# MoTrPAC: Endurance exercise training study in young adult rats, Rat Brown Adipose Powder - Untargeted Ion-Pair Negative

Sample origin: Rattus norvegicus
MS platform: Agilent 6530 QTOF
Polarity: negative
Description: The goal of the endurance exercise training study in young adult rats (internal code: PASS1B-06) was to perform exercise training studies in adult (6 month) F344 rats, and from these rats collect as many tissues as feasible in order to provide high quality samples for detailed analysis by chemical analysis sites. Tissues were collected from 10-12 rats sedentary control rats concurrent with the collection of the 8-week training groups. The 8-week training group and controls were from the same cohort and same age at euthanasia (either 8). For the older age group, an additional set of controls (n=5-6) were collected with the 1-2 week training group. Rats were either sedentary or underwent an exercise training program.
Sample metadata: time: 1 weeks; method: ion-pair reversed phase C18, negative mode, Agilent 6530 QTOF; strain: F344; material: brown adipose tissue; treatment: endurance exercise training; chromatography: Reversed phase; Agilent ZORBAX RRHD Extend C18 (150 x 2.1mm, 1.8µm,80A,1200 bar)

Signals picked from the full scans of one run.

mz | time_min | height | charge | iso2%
305.023 | 7.12 | 6.2e3 | - | -
463.011 | 7.12 | 5.9e3 | - | -
498.983 | 7.12 | 5.8e3 | - | -
387.024 | 7.12 | 5.7e3 | - | -
480.985 | 7.12 | 5.4e3 | 1 | -
346.297 | 7.12 | 4.3e3 | - | -
440.958 | 7.12 | 4.2e3 | - | -
474.967 | 7.12 | 4.0e3 | - | -
400.977 | 7.12 | 3.9e3 | - | -
516.954 | 7.12 | 3.8e3 | 1 | 52
347.012 | 7.12 | 3.6e3 | - | -
334.977 | 7.12 | 3.6e3 | - | -
522.963 | 7.12 | 3.0e3 | - | -
429.015 | 7.12 | 2.8e3 | - | -
408.980 | 7.12 | 2.8e3 | - | -
236.948 | 7.12 | 2.7e3 | - | -
580.984 | 7.12 | 2.6e3 | - | -
301.974 | 7.12 | 2.6e3 | - | -
340.997 | 7.14 | 1.0e4 | - | -
316.979 | 7.14 | 6.9e3 | - | -
243.027 | 7.14 | 6.0e3 | - | -
714.165 | 7.14 | 5.5e3 | 1 | -
119.947 | 7.14 | 4.5e3 | - | -
392.964 | 7.14 | 4.0e3 | - | -
176.988 | 7.14 | 3.8e3 | - | -
434.951 | 7.14 | 3.4e3 | - | -
223.019 | 7.14 | 3.2e3 | - | -
456.994 | 7.14 | 3.2e3 | - | -
511.017 | 7.14 | 3.0e3 | - | -
200.955 | 7.14 | 3.0e3 | - | -
258.992 | 7.14 | 2.9e3 | - | -
540.967 | 7.14 | 2.9e3 | - | -
325.029 | 7.14 | 2.6e3 | - | -
178.018 | 7.15 | 5.4e3 | - | -
401.038 | 7.15 | 3.4e3 | - | -
644.038 | 7.17 | 1.2e4 | 1 | -
720.053 | 7.17 | 1.1e4 | - | -
774.096 | 7.17 | 1.1e4 | 1 | -
747.081 | 7.17 | 8.9e3 | - | -
782.060 | 7.17 | 8.6e3 | - | -
922.131 | 7.17 | 7.8e3 | - | -
892.120 | 7.17 | 7.3e3 | 1 | -
906.135 | 7.17 | 5.7e3 | - | -
969.184 | 7.17 | 5.1e3 | 1 | -
1086.137 | 7.17 | 4.6e3 | 1 | -
578.027 | 7.17 | 4.2e3 | - | -
955.115 | 7.17 | 4.1e3 | - | -
856.097 | 7.17 | 3.9e3 | - | -
1064.626 | 7.17 | 3.8e3 | - | -
944.116 | 7.17 | 3.2e3 | - | -
793.171 | 7.17 | 3.2e3 | - | -
468.130 | 7.17 | 2.7e3 | - | -
832.100 | 7.17 | 2.7e3 | - | -
764.034 | 7.19 | 3.5e3 | - | -
408.012 | 7.20 | 3.4e3 | - | -
60.267 | 7.20 | 3.0e3 | - | -
60.320 | 7.22 | 3.0e3 | - | -
356.059 | 7.24 | 6.6e3 | 1 | -
559.028 | 7.24 | 4.3e3 | - | -
963.156 | 7.24 | 2.6e3 | - | -
982.152 | 7.25 | 1.3e4 | 1 | 13
1012.630 | 7.25 | 8.3e3 | 2 | -
1015.639 | 7.27 | 1.1e4 | 2 | -
698.078 | 7.27 | 9.7e3 | 1 | 50
576.031 | 7.27 | 7.9e3 | 1 | -
954.616 | 7.27 | 6.9e3 | 2 | -
638.025 | 7.27 | 6.3e3 | 1 | -
673.093 | 7.27 | 5.5e3 | 2 | -
802.025 | 7.27 | 3.5e3 | - | -
962.597 | 7.27 | 3.5e3 | - | -
681.074 | 7.27 | 3.4e3 | - | -
1023.622 | 7.27 | 3.2e3 | 2 | -
655.995 | 7.27 | 3.1e3 | - | -
820.091 | 7.27 | 3.1e3 | 1 | -
951.607 | 7.27 | 2.7e3 | 1 | -
720.053 | 7.29 | 1.1e4 | 1 | -
782.060 | 7.29 | 9.6e3 | 1 | -
603.048 | 7.29 | 5.0e3 | - | -
722.061 | 7.29 | 4.5e3 | - | -
1064.627 | 7.29 | 4.0e3 | 2 | -
270.931 | 7.29 | 3.3e3 | - | -
418.969 | 7.29 | 3.0e3 | - | -
800.025 | 7.29 | 2.7e3 | - | -
401.045 | 7.29 | 2.5e3 | - | -
766.086 | 7.29 | 2.5e3 | - | -
923.133 | 7.29 | 2.5e3 | - | -
119.947 | 7.30 | 4.8e3 | - | -
423.024 | 7.30 | 4.7e3 | - | -
726.042 | 7.30 | 4.5e3 | - | -
1108.116 | 7.30 | 2.5e3 | - | -
143.992 | 7.34 | 8.3e3 | - | -
219.978 | 7.34 | 6.6e3 | - | -
400.977 | 7.34 | 3.3e3 | - | -
1029.115 | 7.34 | 3.1e3 | 1 | -
1105.107 | 7.34 | 2.8e3 | - | -
1023.101 | 7.34 | 2.6e3 | - | -
237.951 | 7.34 | 2.5e3 | - | -
1127.090 | 7.34 | 2.5e3 | 1 | -
319.954 | 7.34 | 2.4e3 | - | -
407.022 | 7.35 | 1.2e4 | - | -
645.096 | 7.35 | 1.1e4 | - | -
426.029 | 7.35 | 9.5e3 | 1 | -
344.027 | 7.35 | 7.4e3 | - | -
421.970 | 7.35 | 7.4e3 | - | -
420.018 | 7.35 | 6.5e3 | - | -
385.040 | 7.35 | 5.1e3 | - | -
502.015 | 7.35 | 5.0e3 | - | -
383.985 | 7.35 | 3.1e3 | - | -
222.952 | 7.35 | 3.0e3 | - | -
356.994 | 7.35 | 2.9e3 | - | -
494.059 | 7.35 | 2.9e3 | - | -
437.983 | 7.35 | 2.8e3 | - | -
429.007 | 7.37 | 4.8e3 | - | -
508.032 | 7.37 | 4.6e3 | - | -
667.079 | 7.37 | 4.0e3 | 1 | -
328.059 | 7.37 | 3.9e3 | - | -
480.032 | 7.37 | 3.0e3 | - | -
507.976 | 7.37 | 2.7e3 | - | -
341.022 | 7.38 | 5.6e3 | - | -
441.999 | 7.38 | 4.0e3 | - | -
582.074 | 7.38 | 3.1e3 | - | -
276.942 | 7.40 | 6.1e3 | - | -
358.948 | 7.40 | 5.4e3 | - | -
100.935 | 7.40 | 5.0e3 | - | -
425.973 | 7.40 | 3.8e3 | - | -
350.978 | 7.40 | 3.3e3 | - | -
258.992 | 7.40 | 2.5e3 | - | -
432.043 | 7.40 | 2.4e3 | - | -
505.001 | 7.42 | 1.0e4 | 1 | -
516.956 | 7.42 | 5.0e3 | - | -
218.007 | 7.42 | 4.0e3 | - | -
587.003 | 7.42 | 3.7e3 | - | -
173.014 | 7.42 | 3.6e3 | - | -
518.952 | 7.42 | 2.9e3 | - | -
343.969 | 7.42 | 2.6e3 | - | -
382.013 | 7.42 | 2.5e3 | - | -
476.966 | 7.42 | 2.4e3 | - | -
580.987 | 7.43 | 4.6e3 | 1 | -
522.968 | 7.43 | 4.4e3 | - | -
540.970 | 7.43 | 3.5e3 | - | -
415.022 | 7.43 | 3.1e3 | - | -
347.013 | 7.43 | 3.1e3 | - | -
511.016 | 7.43 | 2.9e3 | - | -
480.985 | 7.45 | 8.0e3 | 1 | 49
171.007 | 7.45 | 5.1e3 | - | -
392.966 | 7.45 | 4.2e3 | - | -
700.119 | 7.45 | 3.4e3 | - | -
532.997 | 7.45 | 2.7e3 | - | -
310.202 | 7.45 | 2.6e3 | - | -
171.988 | 7.47 | 6.6e3 | - | -
169.012 | 7.47 | 5.7e3 | - | -
409.003 | 7.47 | 4.6e3 | - | -
223.021 | 7.47 | 3.6e3 | - | -
450.993 | 7.47 | 3.1e3 | - | -
558.947 | 7.47 | 2.6e3 | - | -
526.976 | 7.47 | 2.4e3 | - | -
244.999 | 7.48 | 4.7e3 | - | -
466.992 | 7.48 | 3.6e3 | - | -
384.982 | 7.48 | 2.8e3 | - | -
187.982 | 7.50 | 7.9e3 | - | -
113.023 | 7.50 | 6.2e3 | - | -
474.970 | 7.50 | 5.4e3 | - | -
185.006 | 7.50 | 3.3e3 | - | -
184.976 | 7.50 | 2.5e3 | - | -
480.995 | 7.52 | 7.2e3 | 1 | -
189.008 | 7.52 | 6.9e3 | - | -
342.996 | 7.52 | 5.2e3 | - | -
424.999 | 7.52 | 4.6e3 | - | -
157.013 | 7.52 | 4.0e3 | - | -
360.973 | 7.52 | 3.3e3 | - | -
115.997 | 7.52 | 3.3e3 | - | -
431.014 | 7.52 | 3.3e3 | - | -
349.012 | 7.52 | 3.1e3 | - | -
1024.007 | 7.52 | 3.0e3 | - | -
85.028 | 7.52 | 2.8e3 | - | -
524.978 | 7.52 | 2.8e3 | - | -
271.011 | 7.52 | 2.5e3 | - | -
288.985 | 7.52 | 2.4e3 | - | -
355.005 | 7.53 | 1.2e4 | 1 | -
87.009 | 7.53 | 1.0e4 | - | -
103.004 | 7.53 | 9.8e3 | - | -
339.007 | 7.53 | 6.7e3 | - | -
413.081 | 7.53 | 6.4e3 | - | -
465.001 | 7.53 | 4.7e3 | - | -
213.002 | 7.53 | 3.9e3 | - | -
442.980 | 7.53 | 3.4e3 | - | -
600.972 | 7.53 | 2.9e3 | - | -
160.962 | 7.53 | 2.4e3 | - | -
320.092 | 7.55 | 7.6e3 | - | -
452.993 | 7.55 | 3.0e3 | - | -
421.007 | 7.55 | 2.9e3 | - | -
370.994 | 7.55 | 2.6e3 | - | -
439.981 | 7.55 | 2.5e3 | - | -
327.001 | 7.57 | 4.6e3 | - | -
342.074 | 7.57 | 3.8e3 | - | -
432.113 | 7.57 | 3.6e3 | - | -
348.972 | 7.57 | 3.0e3 | - | -
435.080 | 7.57 | 2.9e3 | - | -
328.939 | 7.57 | 2.6e3 | - | -
302.991 | 7.57 | 2.4e3 | - | -
